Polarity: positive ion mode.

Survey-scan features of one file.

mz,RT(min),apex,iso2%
633.334,2.38,3.0e4,-
658.840,2.38,1.4e4,-
484.993,2.38,1.2e4,-
484.741,2.38,1.1e4,-
476.006,2.38,1.0e4,-
379.634,2.38,6.9e3,-
645.983,2.38,6.5e3,-
718.038,2.38,5.5e3,-
169.045,2.38,4.8e3,-
401.223,2.39,7.8e3,-
682.040,2.39,7.7e3,-
332.181,2.39,6.6e3,-
709.700,2.39,4.3e3,-
291.666,2.39,4.0e3,-
534.291,2.39,1.4e4,-
532.779,2.39,1.1e4,-
532.531,2.39,1.0e4,-
400.971,2.39,9.7e3,-
459.243,2.40,1.1e4,-
443.490,2.40,9.3e3,-
590.650,2.40,9.2e3,-
873.509,2.40,7.4e3,-
304.495,2.40,6.0e3,-
692.045,2.40,1.1e4,-
443.237,2.40,1.1e4,-
448.252,2.40,1.0e4,-
509.611,2.40,9.5e3,-
456.236,2.40,7.9e3,-
594.808,2.40,5.9e3,-
529.022,2.40,4.2e3,-
521.287,2.41,9.1e3,-
412.560,2.41,5.0e3,-
565.043,2.41,4.6e3,-
500.766,2.41,4.5e3,-
392.714,2.41,4.4e3,-
564.793,2.41,4.3e3,-
522.784,2.41,4.3e3,-
341.861,2.41,4.2e3,-
590.302,2.41,1.0e4,-
590.054,2.41,7.4e3,-
